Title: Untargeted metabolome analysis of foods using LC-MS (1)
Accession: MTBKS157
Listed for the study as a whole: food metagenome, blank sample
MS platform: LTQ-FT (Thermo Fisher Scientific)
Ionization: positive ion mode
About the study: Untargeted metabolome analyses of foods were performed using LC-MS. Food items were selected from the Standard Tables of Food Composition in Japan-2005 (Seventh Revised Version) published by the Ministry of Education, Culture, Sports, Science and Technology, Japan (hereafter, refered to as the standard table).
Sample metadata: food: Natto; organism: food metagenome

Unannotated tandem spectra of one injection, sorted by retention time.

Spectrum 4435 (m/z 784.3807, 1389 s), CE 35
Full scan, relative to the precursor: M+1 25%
high (over 25%): 551.3765; 552.3790; 588.3519; 589.4482; 620.3683; 638.3837; 685.4122; 686.4233; 766.4266; 767.4434.

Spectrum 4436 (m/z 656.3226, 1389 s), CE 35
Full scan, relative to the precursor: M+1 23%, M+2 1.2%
high (over 25%): 460.2848; 461.2914; 552.3400; 553.4014; 557.5302; 558.3704; 559.3731; 639.3845; 640.3737. mid (5 to 25%): 462.3584.

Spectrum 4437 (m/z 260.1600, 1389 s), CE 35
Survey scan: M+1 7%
high (over 25%): 242.1522; 243.0975. mid (5 to 25%): 129.0012; 147.0114; 250.9107. low (up to 5%): 184.9938.

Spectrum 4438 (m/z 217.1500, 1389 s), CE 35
high (over 25%): 71.8936; 171.0852; 198.9785. mid (5 to 25%): 117.9541; 188.9109; 207.9365.

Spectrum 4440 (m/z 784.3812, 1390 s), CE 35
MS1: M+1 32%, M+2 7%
high (over 25%): 551.3854; 588.3747; 589.3887; 638.3260; 685.3917; 686.4163; 766.3992; 767.4442. mid (5 to 25%): 552.4152; 639.4500.

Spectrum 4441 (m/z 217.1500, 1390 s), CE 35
high (over 25%): 71.9216; 117.9641; 171.0317; 199.1052.

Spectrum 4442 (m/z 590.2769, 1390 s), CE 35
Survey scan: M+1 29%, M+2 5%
high (over 25%): 261.1575; 390.2417; 444.1487; 555.2215; 572.4749; 573.3251. mid (5 to 25%): 244.0374; 355.2144; 372.1865; 571.4909.

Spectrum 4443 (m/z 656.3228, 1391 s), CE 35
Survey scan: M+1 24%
high (over 25%): 460.2532; 461.2877; 552.3760; 557.5472; 558.3630; 559.3456; 639.3772; 640.3609. mid (5 to 25%): 462.3533; 553.4281.

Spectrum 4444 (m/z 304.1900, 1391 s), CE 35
high (over 25%): 185.0408; 286.1338. mid (5 to 25%): 175.0491.

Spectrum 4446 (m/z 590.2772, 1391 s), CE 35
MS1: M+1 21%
high (over 25%): 444.1517; 555.1277; 572.3191; 573.2695. mid (5 to 25%): 244.1155; 261.1105; 355.2022; 372.2683; 390.2022; 571.3261.

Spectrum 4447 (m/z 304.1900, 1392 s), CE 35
high (over 25%): 286.1253. mid (5 to 25%): 174.9891; 184.9764.

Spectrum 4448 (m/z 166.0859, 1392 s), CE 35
high (over 25%): 119.9355. mid (5 to 25%): 148.8781.

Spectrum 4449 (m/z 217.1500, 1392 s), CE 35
high (over 25%): 71.9028; 117.9694; 171.0137; 198.9854. mid (5 to 25%): 207.9029.

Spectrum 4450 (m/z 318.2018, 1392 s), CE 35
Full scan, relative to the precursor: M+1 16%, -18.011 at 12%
high (over 25%): 213.0679; 300.3629; 309.0128; 311.9827. mid (5 to 25%): 190.1599; 201.2472; 205.0811; 229.2380; 294.9070; 309.7972.

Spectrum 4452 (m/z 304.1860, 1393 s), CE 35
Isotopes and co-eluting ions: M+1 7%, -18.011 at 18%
high (over 25%): 185.0360; 286.1507. mid (5 to 25%): 175.0883.

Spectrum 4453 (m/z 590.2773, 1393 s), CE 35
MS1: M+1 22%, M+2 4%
high (over 25%): 390.2480; 444.1904; 555.2986; 572.5487; 573.3130. mid (5 to 25%): 244.0862; 261.1382; 355.2431; 372.1265; 571.5851.

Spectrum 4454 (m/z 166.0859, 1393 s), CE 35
high (over 25%): 119.9620. mid (5 to 25%): 148.9724.

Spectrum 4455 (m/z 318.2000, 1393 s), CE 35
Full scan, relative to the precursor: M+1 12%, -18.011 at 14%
high (over 25%): 213.1073; 300.1412. mid (5 to 25%): 148.0099; 185.0304; 205.0504; 228.9607; 309.0707; 311.9327. low (up to 5%): 189.1008.

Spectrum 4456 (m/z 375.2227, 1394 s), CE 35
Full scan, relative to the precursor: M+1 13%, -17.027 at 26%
high (over 25%): 213.0747; 357.1680. mid (5 to 25%): 185.1260; 270.1007; 365.9600. low (up to 5%): 244.1497; 339.3489.

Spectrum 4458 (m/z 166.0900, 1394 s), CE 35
high (over 25%): 119.9410. mid (5 to 25%): 148.9098.

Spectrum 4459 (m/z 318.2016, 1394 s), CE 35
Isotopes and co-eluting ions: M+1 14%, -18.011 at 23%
high (over 25%): 213.0513; 300.0865. mid (5 to 25%): 185.0477; 205.0725; 229.1433; 309.0529; 309.8833; 311.9333.

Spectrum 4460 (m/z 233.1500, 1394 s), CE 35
high (over 25%): 187.1908; 215.0468. mid (5 to 25%): 73.9139; 132.0180.

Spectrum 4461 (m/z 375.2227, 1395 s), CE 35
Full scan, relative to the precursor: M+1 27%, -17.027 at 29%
high (over 25%): 213.0111; 357.2144. mid (5 to 25%): 185.0873; 244.0771; 270.2686; 365.7473. low (up to 5%): 358.2679.

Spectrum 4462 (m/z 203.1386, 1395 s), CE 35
high (over 25%): 132.0304; 156.9593; 185.0229.

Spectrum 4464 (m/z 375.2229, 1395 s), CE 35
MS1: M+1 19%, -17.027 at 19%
high (over 25%): 213.0740; 357.1256. mid (5 to 25%): 185.1688; 270.1436; 365.9353. low (up to 5%): 339.3418.

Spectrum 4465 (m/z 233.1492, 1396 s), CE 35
high (over 25%): 187.0803; 215.0363. mid (5 to 25%): 132.0498. low (up to 5%): 73.9470.

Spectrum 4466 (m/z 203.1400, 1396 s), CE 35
high (over 25%): 132.0522; 157.0549; 184.9856. low (up to 5%): 85.9259.

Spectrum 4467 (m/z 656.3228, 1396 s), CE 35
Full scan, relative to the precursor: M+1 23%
high (over 25%): 460.2906; 461.2927; 552.3718; 553.3572; 558.3538; 559.3538; 639.3607; 640.3447. mid (5 to 25%): 462.3946; 557.3368.

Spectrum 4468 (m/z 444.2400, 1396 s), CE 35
high (over 25%): 234.0878; 331.3044; 426.1898; 427.2105. mid (5 to 25%): 199.0493; 211.1448; 216.0876; 244.1658; 298.2627; 435.3921.

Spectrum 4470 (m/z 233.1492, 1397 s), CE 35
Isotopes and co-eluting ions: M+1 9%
high (over 25%): 187.0785; 215.0297. mid (5 to 25%): 132.0597. low (up to 5%): 73.9367.
